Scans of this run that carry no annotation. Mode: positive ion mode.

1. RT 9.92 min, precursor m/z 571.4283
377.2164	243
333.1778	210
327.1978	188
299.3003	219
283.2879	213
282.2814	380
281.2996	182
253.2866	182
227.2023	198
221.1402	231
199.1268	404
186.9993	185
184.8896	207
178.1173	176
177.1116	1000
168.1045	319
166.0909	334
146.0928	310
144.0760	307
134.0853	182
133.0872	763
131.0716	179

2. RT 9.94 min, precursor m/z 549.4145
525.2787	190
385.1721	195
384.2523	163
377.2129	187
341.3394	225
333.1763	174
313.1818	227
285.1896	160
186.1343	166
177.1131	513
173.1535	238
169.2030	166
167.0928	171
166.0883	171
155.1000	447
144.0766	300
134.0865	323
133.0882	1000
132.0707	174
131.0748	166
124.0816	254
111.0758	177

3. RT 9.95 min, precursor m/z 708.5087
708.5143	80
665.4614	146
664.4592	482
663.5283	37
663.4560	560
609.3950	101
608.3971	379
607.3915	807
553.3333	65
552.4032	41
552.3329	423
551.4120	40
551.3290	1000
497.2704	72
496.2732	306
495.2682	906
440.2067	66
439.2034	230
327.0741	39
318.0798	37
191.1873	42
141.9927	37

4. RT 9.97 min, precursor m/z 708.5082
708.5052	36
665.4643	101
664.4566	364
663.4545	583
609.4071	95
608.3969	456
607.3904	804
553.3361	82
552.3354	519
551.3300	1000
519.2729	47
497.2704	57
496.2679	250
495.2680	875
460.2763	33
440.2099	80
439.2043	205
356.1068	32
327.2304	33
266.9023	33
227.2067	35
184.8936	38

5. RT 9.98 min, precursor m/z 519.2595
519.2611	1000
517.3786	49
484.8926	22
481.8498	22
419.2383	73
382.8393	23
371.1714	30
367.1902	22
363.2343	25
363.1748	132
360.4465	23
311.2917	23
308.1232	29
307.1093	97
292.8976	25
273.2514	21
268.2457	22
251.0473	64
186.9919	37
184.8906	37
130.0016	23
128.9630	25

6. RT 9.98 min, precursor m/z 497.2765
497.2781	1000
495.5605	93
495.3932	112
494.5692	91
443.2203	91
442.2083	135
441.2231	218
386.1532	91
365.1715	116
318.2001	110
309.1128	112
308.1206	194
291.1238	91
280.9576	93
267.8517	91
266.8990	106
249.0606	93
247.2157	91
186.9913	97
185.1590	99
177.1207	120
133.0865	108

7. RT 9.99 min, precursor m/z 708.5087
708.5161	70
705.5472	62
665.4565	81
664.4620	394
663.4535	572
610.4022	58
609.3954	85
608.3946	466
607.3889	743
554.3348	81
553.3345	153
552.3336	488
551.3312	952
520.2646	57
519.2639	55
497.2794	123
496.2707	394
495.2697	1000
440.2129	65
439.2002	313
383.1496	57
184.8897	60

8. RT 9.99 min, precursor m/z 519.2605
519.2624	1000
517.3806	20
505.2303	14
504.4619	16
504.2446	14
476.3087	25
463.1988	15
419.2361	49
365.1928	16
364.1816	71
363.1742	111
358.3053	15
320.8659	14
308.1172	15
307.1087	34
289.7648	14
251.0445	39
213.9382	14
205.1278	15
196.0207	14
184.8923	36
129.9898	30

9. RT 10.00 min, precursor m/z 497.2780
497.2794	1000
443.2149	73
442.2236	66
441.2913	73
441.2188	310
433.4896	64
413.2829	69
385.1632	64
365.1971	78
364.2202	75
358.1434	64
350.3253	64
330.3492	72
269.0082	75
268.8843	66
266.9932	67
253.0462	75
252.0634	72
239.2211	66
186.1587	69
142.9396	67
104.9899	129

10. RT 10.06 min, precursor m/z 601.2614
544.4603	78
544.4139	78
521.2659	149
520.4005	97
520.2625	543
519.2602	1000
519.0677	75
506.4467	74
411.8204	85
357.1455	117
353.1894	75
336.2665	74
315.1355	85
279.2122	82
255.2409	86
247.9038	74
232.0722	72
137.1322	98
133.0920	80
130.1716	80
111.0407	75
104.9960	82

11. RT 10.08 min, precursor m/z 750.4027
713.3894	43
712.3855	315
711.3805	423
710.3842	583
709.3795	1000
709.1522	42
708.7769	44
695.3658	62
623.9934	42
608.4446	37
538.1316	37
537.0251	39
518.9999	43
507.3467	38
504.6763	40
493.7778	46
451.1412	42
387.7960	44
248.1721	49
233.1823	40
186.1289	48
97.0623	37

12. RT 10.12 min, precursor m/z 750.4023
714.5598	48
712.4936	55
712.3816	200
711.3792	642
710.3862	559
710.2289	39
709.3812	1000
695.3408	41
693.3439	35
676.6297	33
666.4833	36
635.0200	31
481.3090	33
358.1438	33
346.7902	45
314.9877	30
291.2190	30
290.2730	31
237.9926	31
187.0049	31
186.1244	33
173.1149	30

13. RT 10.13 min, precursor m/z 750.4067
713.3764	38
712.9399	31
712.3828	231
711.4802	34
711.3845	593
710.3830	490
709.3818	1000
693.3554	39
685.4542	31
673.0710	36
587.5563	40
492.2068	38
487.2606	34
473.3287	31
413.8939	31
372.8883	38
333.0849	36
325.3200	34
298.2928	33
251.1018	34
161.1298	31
117.0891	31

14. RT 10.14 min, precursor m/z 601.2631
599.5370	115
599.4450	137
546.8210	120
520.2718	332
519.2635	1000
498.2826	140
479.8664	140
357.2489	135
317.0594	112
291.9832	115
269.8674	117
268.9891	115
266.8896	234
256.2451	115
246.1167	115
227.1949	142
222.8926	117
187.0119	107
175.0908	107
175.0434	127
133.0875	187
75.9899	130

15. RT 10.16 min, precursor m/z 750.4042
713.3892	57
712.3845	255
711.3861	644
710.3850	361
709.4958	40
709.3824	1000
706.5030	42
686.4254	33
653.3581	36
609.1075	35
604.4200	36
520.2623	51
504.2346	41
489.1979	33
449.7953	33
433.2375	33
404.0735	33
362.2531	33
231.0950	33
227.2000	66
191.1323	39
175.1339	34

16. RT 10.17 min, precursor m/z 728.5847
728.5923	114
711.5548	45
703.4348	71
688.5154	44
688.4506	65
687.4412	221
686.4379	537
685.4354	1000
666.1028	44
534.5073	44
488.3182	50
459.2768	71
399.6722	44
369.0356	45
342.3322	43
311.2891	47
184.8868	101
177.1163	119
169.2021	43
161.1220	45
138.0629	45
133.0840	99

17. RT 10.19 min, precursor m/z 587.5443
587.5454	1000
585.2770	63
568.4089	63
487.2461	70
377.2176	67
316.3189	73
314.2450	62
313.2407	101
308.2999	77
301.3150	64
300.3045	131
298.2989	66
292.8846	68
259.0117	70
185.1568	77
184.8927	97
163.0839	63
147.0699	75
135.1159	68
130.0603	111
129.9867	64
115.8847	73

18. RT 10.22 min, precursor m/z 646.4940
644.5248	659
644.4523	518
599.5206	589
477.0858	541
464.7190	589
459.8280	482
422.3058	518
399.3222	471
393.2894	671
362.9762	518
297.9762	600
291.8874	494
287.0495	518
287.0023	482
283.2518	553
268.8906	530
195.0224	494
186.8728	518
175.0982	624
135.1044	671
133.0872	518
129.9892	1000

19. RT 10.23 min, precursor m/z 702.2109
430.0859	135
429.0880	258
371.1030	258
361.0279	102
360.0316	164
359.0312	448
357.0708	161
356.0719	329
355.0730	1000
342.0187	110
341.0198	353
301.0633	108
300.0669	118
299.0644	369
297.0846	166
285.0098	246
281.0523	298
267.0026	217
225.0467	170
223.0649	500
207.0361	124
149.0464	98

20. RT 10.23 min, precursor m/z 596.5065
596.5148	184
593.6037	145
519.2666	199
433.0177	115
328.3378	176
327.3336	328
327.2055	189
311.3159	354
310.3156	1000
309.3285	213
298.3095	109
291.8910	129
288.1862	104
268.9951	148
255.2304	143
249.2206	115
195.1225	117
178.1153	164
177.1093	340
169.2021	105
151.1030	105
133.0863	557

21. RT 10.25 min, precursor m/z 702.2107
429.0888	333
371.1083	328
360.0291	162
359.0270	334
357.0717	196
356.0740	266
355.0723	1000
342.0256	166
341.0168	196
300.0614	107
299.0653	355
297.0826	208
285.0121	159
282.0634	132
281.0504	529
266.9994	180
225.0465	112
224.0685	111
223.0977	112
223.0666	396
167.0590	119
149.0500	106

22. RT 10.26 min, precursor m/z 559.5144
559.5161	991
557.4366	1000
547.9689	44
519.3304	43
479.8479	40
476.3174	43
419.2339	49
418.8595	40
417.3307	50
358.8586	41
346.8020	41
309.1456	48
304.9052	46
299.3019	40
286.8306	47
284.8370	39
258.2635	42
247.0998	45
187.0006	49
184.8951	64
181.9502	45
129.9900	48

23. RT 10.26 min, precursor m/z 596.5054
593.9153	181
593.6019	156
580.4979	170
579.4669	221
575.6191	150
535.8826	156
519.2552	249
458.1411	142
328.3330	278
327.3384	439
327.2046	167
311.3187	224
310.3149	1000
309.3271	436
300.3184	173
269.0048	201
255.2270	215
242.8360	156
233.1366	142
177.1158	249
107.0868	164
104.9913	201

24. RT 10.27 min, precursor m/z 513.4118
513.4137	1000
510.8346	40
495.3965	33
427.4333	34
407.3456	37
364.8049	34
346.8245	34
342.1888	33
311.2928	40
310.1290	40
287.8151	48
269.8733	40
268.9974	71
266.8925	36
244.9759	49
188.0001	34
186.9966	54
184.8914	173
177.1172	36
161.1296	37
144.9796	43
104.9870	39

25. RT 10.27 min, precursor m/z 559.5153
559.5179	1000
557.6473	48
557.4371	406
541.3471	50
528.4152	51
519.2657	56
471.4307	44
461.3477	49
381.3813	53
370.1721	55
357.8726	44
357.0681	54
315.1977	43
313.8627	48
309.1388	43
306.2751	45
229.9808	57
220.9668	46
195.8760	59
177.1105	54
171.1347	50
129.9880	43

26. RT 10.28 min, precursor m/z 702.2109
607.3956	93
496.8315	95
467.2563	117
429.0890	151
373.0862	97
371.0996	283
363.2646	99
359.0302	181
358.0683	128
356.0731	186
355.0672	1000
342.7779	111
342.2366	97
341.0192	179
289.0173	120
287.0026	111
281.0481	144
267.0026	182
223.0678	188
205.1250	91
173.0808	91
94.1072	101

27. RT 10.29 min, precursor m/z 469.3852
469.3853	1000
446.8228	53
446.3685	63
399.3388	53
387.8199	67
385.1866	67
385.1459	56
380.0894	64
371.3248	55
342.3288	53
330.9859	64
309.3383	56
292.1563	66
252.2341	57
244.8640	62
229.0862	71
191.1818	67
169.1919	56
131.0535	62
129.9813	62
127.1560	67
105.0002	74

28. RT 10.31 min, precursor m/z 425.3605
425.3617	1000
423.2455	105
385.1806	85
383.2944	98
343.1216	98
343.0392	78
302.1514	96
291.1443	100
259.0953	96
257.2581	111
253.1476	81
219.0791	94
207.8798	83
189.1279	89
184.8890	111
177.0114	85
151.9598	94
142.1182	76
133.0989	83
129.9870	96
111.1163	89
107.0704	111

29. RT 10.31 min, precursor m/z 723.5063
721.5286	67
687.5302	41
687.4509	69
686.4395	194
685.4346	693
569.3135	40
507.3484	84
506.3427	417
505.3443	1000
464.3125	42
427.0800	43
409.8982	40
324.8321	49
270.2067	45
264.2451	41
228.9868	40
221.1791	65
220.1786	76
219.2221	45
219.1739	205
203.1619	43
193.1942	39

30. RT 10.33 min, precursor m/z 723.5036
687.4506	136
686.4313	433
685.5490	58
685.4348	1000
591.3793	55
507.3402	70
506.3378	66
505.3454	308
397.2683	56
385.7470	73
336.8687	55
329.2624	55
284.8071	59
243.1741	55
230.1407	58
227.1963	57
220.1773	58
219.2163	62
219.1725	159
200.1236	54
143.1133	64
104.9941	59

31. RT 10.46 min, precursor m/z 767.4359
765.4919	123
687.4431	77
687.0664	95
686.4427	489
685.5500	89
685.4341	1000
683.2473	77
576.0399	76
538.5243	77
521.1499	86
520.2722	84
519.2740	164
475.3032	105
387.2405	99
324.8107	86
185.1916	92
147.1040	90
129.9926	89
108.0852	84
105.0002	87
102.1269	317
101.0663	76

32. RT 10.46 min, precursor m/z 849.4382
822.5479	108
703.4756	75
703.4302	75
688.4349	115
687.4348	169
686.4398	370
685.4388	1000
597.0168	76
566.6716	73
487.1988	76
408.2493	73
382.2674	86
359.7826	78
355.0761	73
211.9970	81
188.1448	75
187.1859	78
186.9923	115
186.1291	121
157.1238	76
117.0933	73
108.0914	118

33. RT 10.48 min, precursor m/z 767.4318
765.5601	51
765.5216	88
688.4498	66
687.4407	251
686.5880	76
686.4405	621
685.5482	64
685.4404	1000
671.5814	52
643.1243	51
519.2609	52
480.7994	57
431.0060	56
349.9987	54
346.7845	54
291.2263	60
253.9777	53
184.8943	53
121.1017	52
108.0809	62
103.1342	52
102.1278	260

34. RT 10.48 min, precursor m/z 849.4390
688.4363	131
687.4412	306
686.8225	109
686.4362	953
685.4344	1000
662.4401	187
649.3875	96
588.3234	113
576.3988	117
512.9081	103
498.6648	125
371.1070	94
349.8974	170
269.9915	96
223.0573	109
211.9886	115
190.1387	105
189.1529	117
186.9974	250
185.1164	96
117.0892	94
105.0208	96

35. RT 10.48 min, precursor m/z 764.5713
762.8775	66
687.4416	110
686.5206	54
686.4412	361
686.3640	51
685.4390	1000
685.3224	53
519.2794	44
481.9163	49
411.1237	53
355.0801	47
269.0015	82
268.8002	46
228.9812	45
226.8797	44
186.9988	48
184.8862	52
116.0758	46
104.9922	44
103.1345	67
102.1270	245
83.0805	59

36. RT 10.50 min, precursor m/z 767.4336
689.5527	41
688.4442	64
687.4432	166
686.4440	433
685.5860	40
685.4398	1000
679.0555	42
626.5774	49
609.8662	43
558.7025	45
519.2573	53
516.1029	44
455.9247	37
454.3253	39
418.0037	37
417.2275	37
403.1964	44
253.9833	38
187.0066	59
103.1332	63
102.1277	357
94.9410	46

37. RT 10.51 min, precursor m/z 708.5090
708.5143	37
666.4667	30
665.4636	91
664.5499	22
664.4621	378
663.4584	764
609.4011	108
608.3975	344
607.3961	849
553.3369	91
552.3374	416
551.3333	1000
497.2761	54
496.2735	331
495.2708	994
441.2121	22
440.2128	60
439.2060	201
383.1472	31

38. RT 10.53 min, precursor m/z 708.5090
665.4661	80
664.4632	316
663.4604	741
609.4020	98
608.4003	331
607.3973	867
554.3467	23
553.3421	55
552.3376	350
551.3346	994
497.2813	46
496.2744	243
495.2722	1000
440.2126	68
439.2111	151
383.1453	26

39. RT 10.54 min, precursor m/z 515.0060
513.4152	50
348.8948	40
308.8863	32
287.0219	37
271.1249	52
270.0096	43
269.0025	483
266.8991	126
254.9880	30
244.9500	35
225.9237	29
187.9985	52
186.9984	1000
184.8915	115
129.9823	28
106.9972	30
105.9937	33
104.9928	308
104.0354	32
103.8813	36
78.9484	29
46.9160	38

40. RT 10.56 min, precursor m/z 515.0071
351.0017	33
348.8893	22
273.0372	22
270.0017	55
269.0033	601
267.8985	25
266.8979	48
188.0047	92
186.9978	1000
184.8913	110
125.9736	20
105.9938	31
104.9936	449
102.1234	21

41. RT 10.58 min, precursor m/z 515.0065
270.0053	50
269.0024	531
266.8961	28
188.0000	71
186.9979	1000
184.8923	59
104.9925	403

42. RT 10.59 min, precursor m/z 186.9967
172.1090	52
171.1027	86
170.0962	97
157.0842	73
156.0787	73
154.0781	99
147.1091	95
145.0757	80
144.0882	69
134.0921	43
132.0848	65
130.0768	80
117.0548	89
116.0544	50
105.9992	82
105.1329	35
104.9919	1000
94.9563	65
61.9407	69

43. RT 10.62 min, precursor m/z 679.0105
664.4576	39
663.4500	63
608.3962	30
607.3949	84
552.3358	30
551.3303	103
515.0109	28
496.2696	43
495.2672	85
439.2002	30
433.0056	111
430.8987	21
351.0042	47
348.8936	21
270.0044	98
269.0013	1000
266.8940	36
188.0011	40
186.9973	461
104.9921	80

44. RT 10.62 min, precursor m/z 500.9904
441.3379	23
409.9710	29
271.0043	27
270.0029	39
268.9995	448
266.9066	23
254.9851	198
254.8687	34
252.8790	24
244.9420	28
194.8507	29
189.0003	24
188.0010	78
186.9977	1000
184.8903	27
175.1013	26
172.9826	162
129.9813	27
105.9950	23
104.9929	647
89.9092	25
67.9359	27

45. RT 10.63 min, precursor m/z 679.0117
664.4603	26
663.4553	55
608.3917	34
607.3907	70
552.3271	33
551.3289	69
515.0119	28
496.2710	34
495.2665	61
439.2105	26
434.0078	20
433.0055	84
351.0049	52
271.0078	25
270.0029	80
269.0010	1000
266.8951	21
188.0014	30
186.9973	609
104.9915	103

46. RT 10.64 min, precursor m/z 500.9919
441.2170	32
340.0300	29
271.0041	44
270.0015	59
269.0358	30
269.0006	472
256.9919	46
254.9859	222
253.0815	34
219.0530	29
189.0021	28
187.9978	90
186.9977	1000
186.9577	28
177.0117	33
173.9827	42
172.9825	123
148.1431	28
137.0464	29
123.0637	28
105.9967	86
104.9927	505

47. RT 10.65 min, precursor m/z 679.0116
664.4564	35
663.4539	49
608.3943	35
607.3947	76
553.3254	26
552.3314	45
551.3326	104
497.2829	21
496.2701	24
495.2677	87
439.2029	29
434.0081	30
433.0088	142
351.0029	45
348.8963	33
271.0050	22
270.0046	88
269.0014	1000
266.8940	29
188.0021	42
186.9977	802
104.9920	163

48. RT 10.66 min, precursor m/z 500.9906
499.3801	28
270.0022	37
268.9995	351
255.9926	25
254.9853	145
252.8761	27
227.9473	32
211.9916	26
189.0025	26
188.0210	25
187.9998	75
186.9985	1000
184.8877	73
173.9863	35
172.9827	161
143.9068	29
138.8237	31
134.0184	25
128.9700	25
104.9921	471
90.9740	26
52.9880	26

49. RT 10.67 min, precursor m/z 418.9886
379.0974	65
293.1359	46
270.0040	62
269.0344	56
268.9986	215
266.8958	84
257.1432	51
255.9869	47
254.9835	226
188.0042	137
186.9959	919
184.8926	68
173.9924	71
172.9806	209
132.8626	66
105.9898	126
104.9918	1000
102.8574	56
92.0620	72
90.9757	68
87.9830	51
64.0158	41

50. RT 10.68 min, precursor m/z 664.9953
607.3909	78
553.3262	54
552.3297	89
551.3311	92
496.2653	47
495.2637	84
439.2158	70
433.0015	109
430.9143	65
418.9865	86
384.8726	49
350.9972	48
348.9142	47
336.9813	55
271.0008	57
269.9997	59
269.0000	1000
254.9851	293
188.0022	77
186.9970	628
172.9800	86
104.9915	218

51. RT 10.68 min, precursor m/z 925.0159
692.9932	50
598.0038	37
516.0092	45
515.0087	320
512.9644	44
433.0037	439
430.9172	50
430.9014	40
362.9658	59
353.0107	42
352.9784	54
352.0069	38
351.0052	90
293.9933	37
271.0015	48
270.0046	61
268.9998	1000
254.9822	53
246.9500	36
186.9970	246
180.9699	34
104.9962	37

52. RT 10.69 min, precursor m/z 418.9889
352.6664	61
306.2087	61
270.0103	143
268.9945	184
255.9869	63
255.0143	71
254.9819	164
243.0809	69
218.0177	71
210.1132	63
208.0114	63
188.9555	58
186.9952	1000
184.8968	93
174.9904	69
172.9832	91
160.0182	99
147.0966	72
132.0684	85
107.0497	74
104.9922	955
90.9783	116

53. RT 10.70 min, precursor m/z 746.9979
709.3718	135
612.9435	59
515.0175	55
500.9938	126
433.0011	85
430.9155	60
419.2870	59
418.9861	108
373.7231	64
351.0000	76
346.9613	54
278.2408	57
270.0038	139
268.9997	1000
254.9831	334
188.9637	58
188.0005	122
186.9957	512
149.0153	65
132.9061	58
106.9962	58
104.9921	137

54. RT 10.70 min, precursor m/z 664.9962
663.4451	90
622.0152	59
607.3889	157
551.3273	189
496.2727	114
495.2669	247
439.2030	80
433.0005	101
418.9763	122
351.0134	68
344.9832	96
338.9819	85
269.9985	91
269.0001	1000
262.9853	222
255.9841	137
254.9861	175
228.9805	93
186.9972	474
184.8965	61
172.9779	151
104.9920	234

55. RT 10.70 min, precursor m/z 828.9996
680.9858	97
676.8305	128
661.9725	109
582.9984	155
542.9044	126
515.8922	103
502.9756	251
500.9815	190
434.9480	120
434.0292	111
433.0085	443
419.0066	136
418.9833	190
330.9746	118
280.9450	103
271.0242	113
270.0104	155
268.9991	1000
254.9826	171
187.9943	105
186.9966	713
104.9876	297

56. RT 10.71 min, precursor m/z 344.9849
321.1148	116
301.1422	81
289.0776	109
278.0183	86
264.9561	111
264.0021	96
263.0240	122
262.9827	506
256.9706	111
244.8883	91
243.9432	132
234.8885	132
222.9334	111
218.9550	86
214.8754	71
186.9923	91
180.9776	243
177.0295	99
131.1147	129
105.9926	101
104.9919	1000
48.9102	111

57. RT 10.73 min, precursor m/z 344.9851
343.3110	53
313.1544	50
311.2782	71
267.2007	51
262.9789	422
260.9653	77
256.9672	78
242.9549	63
232.9421	77
226.0619	53
225.9333	71
184.9558	73
184.8970	61
182.9008	77
181.9822	58
180.9806	110
158.9232	63
106.0397	60
104.9911	1000
104.9327	50
102.9680	80
98.9778	76

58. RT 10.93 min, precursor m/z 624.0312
624.0351	23
622.0288	1000
558.0134	39
540.0046	114
477.9920	42
475.9934	26
393.9712	35

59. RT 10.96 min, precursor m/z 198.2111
177.9727	97
173.9861	137
159.9727	86
158.9733	86
157.9764	90
155.9744	346
154.9648	83
150.9685	319
146.9469	96
142.9550	290
140.1462	195
140.1218	83
134.9623	162
132.9839	88
132.9595	1000
118.9753	106
116.9715	207
114.9474	488
111.9831	285
98.9734	717
91.8997	97
50.0798	81

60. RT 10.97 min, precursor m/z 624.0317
624.0372	29
622.0290	1000
558.0156	34
540.0067	101
477.9896	48
475.9912	35
455.9872	25
413.9770	24
393.9700	28

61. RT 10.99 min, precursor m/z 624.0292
624.0297	27
622.0286	1000
558.0152	43
540.0062	108
477.9904	56
475.9947	36
415.9721	20
393.9708	39
331.9569	22

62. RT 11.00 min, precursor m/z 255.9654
206.8998	120
203.1075	114
194.9944	114
191.9688	190
173.9611	226
158.9607	144
158.9306	171
157.1009	117
156.9641	122
155.9746	440
152.9218	106
150.9666	139
149.9646	106
142.9537	560
133.9602	117
132.9573	1000
131.9518	120
130.9644	120
115.9467	133
114.9455	269
111.9813	120
55.9717	147

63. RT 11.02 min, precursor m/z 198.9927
173.9875	124
159.9690	113
159.0305	119
157.9725	338
156.9786	196
155.9752	541
150.9686	166
142.9523	514
134.9610	201
133.9630	221
132.9580	1000
126.9651	208
126.1277	113
120.9673	130
118.9682	110
116.9633	135
116.9478	137
114.9470	212
111.9837	225
98.9737	708
91.0512	121
76.0639	128

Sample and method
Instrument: impact
Preparation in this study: Sea surface water extracted on C18 or carbon solid phase; aerosol collected as sea spray; injections of 5-20 uL; reversed-phase LC on Bruker maXis Impact QTOF.
Sample: method: injection 20 uL; extract: carbon solid-phase filter; material: sea surface water
Data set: CAICE CARB C18 Aerosol Headspace Samples Maxis Impact LCMS Runs
Tags: CAICE
